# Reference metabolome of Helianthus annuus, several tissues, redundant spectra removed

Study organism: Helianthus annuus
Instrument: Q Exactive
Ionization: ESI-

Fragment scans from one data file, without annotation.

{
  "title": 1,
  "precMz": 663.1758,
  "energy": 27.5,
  "mz": [59.0138,79.9574,96.9601,98.9559,181.0510,191.0565,326.0795,341.1036,356.1263,663.1740],
  "rel": [0.02,0.06,1.00,0.03,0.02,0.02,0.04,0.04,0.07,0.37]
}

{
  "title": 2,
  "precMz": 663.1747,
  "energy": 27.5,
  "mz": [79.9573,96.9601,177.0557,181.0505,311.0563,326.0792,341.1028,356.1259,466.0953,663.1749],
  "rel": [0.07,1.00,0.03,0.03,0.02,0.05,0.06,0.08,0.02,0.42]
}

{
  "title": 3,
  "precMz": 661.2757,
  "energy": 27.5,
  "mz": [59.0138,78.9590,96.9696,152.9958,171.0063,227.0330,245.0432,279.2320,433.2361,661.2755],
  "rel": [0.04,1.00,0.07,0.54,0.39,0.02,0.03,0.05,0.18,0.15]
}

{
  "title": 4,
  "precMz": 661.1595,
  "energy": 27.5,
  "mz": [79.9574,96.9601,99.0451,181.0505,265.1441,309.0399,324.0635,339.0868,354.1102,661.1588],
  "rel": [0.04,1.00,0.02,0.04,0.03,0.02,0.04,0.07,0.07,0.33]
}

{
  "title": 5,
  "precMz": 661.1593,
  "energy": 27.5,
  "mz": [59.0138,79.9575,96.9602,181.0506,191.0561,324.0629,339.0872,354.1111,485.2402,661.1594],
  "rel": [0.05,0.04,1.00,0.04,0.06,0.04,0.07,0.06,0.03,0.32]
}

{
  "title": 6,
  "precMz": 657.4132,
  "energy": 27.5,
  "mz": [59.0138,61.9883,78.9590,101.0609,152.9961,279.1067,281.1390,317.2119,318.2156,657.4136],
  "rel": [0.01,0.08,0.02,0.02,0.01,0.02,0.02,1.00,0.10,0.92]
}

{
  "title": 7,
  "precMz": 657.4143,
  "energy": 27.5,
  "mz": [61.9883,191.0553,317.2119,318.2154,657.4134],
  "rel": [0.03,0.01,1.00,0.10,0.93]
}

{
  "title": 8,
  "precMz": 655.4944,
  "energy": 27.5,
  "mz": [59.0136,61.9883,70.0725,78.9590,116.8882,185.1042,301.2171,302.2206,514.7125,636.8170],
  "rel": [0.01,0.27,0.05,0.09,0.01,0.01,1.00,0.11,0.01,0.01]
}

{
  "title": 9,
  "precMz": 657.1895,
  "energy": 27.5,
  "mz": [71.0136,85.0295,108.0217,109.0297,152.0115,153.0193,163.0397,165.0192,315.0721,316.0746],
  "rel": [0.02,0.01,0.47,0.16,0.41,0.20,0.01,0.02,1.00,0.04]
}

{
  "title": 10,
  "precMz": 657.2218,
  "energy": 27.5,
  "mz": [79.9573,135.0451,163.0400,164.0438,178.0634,179.0675,193.0869,194.0898,273.0437,274.0472],
  "rel": [0.28,0.04,0.46,0.02,0.53,0.03,0.49,0.03,1.00,0.05]
}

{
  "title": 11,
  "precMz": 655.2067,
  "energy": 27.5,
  "mz": [79.9573,96.9601,135.0453,163.0401,164.0430,178.0635,193.0869,194.0900,273.0437,274.0471],
  "rel": [0.25,0.02,0.05,0.42,0.02,0.48,0.41,0.02,1.00,0.05]
}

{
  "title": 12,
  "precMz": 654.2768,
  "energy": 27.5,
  "mz": [58.0298,70.0297,72.0091,91.0552,96.9600,147.0452,164.0716,191.0557,206.0821,207.0853],
  "rel": [0.10,0.04,0.03,0.04,0.04,0.20,0.60,0.03,1.00,0.05]
}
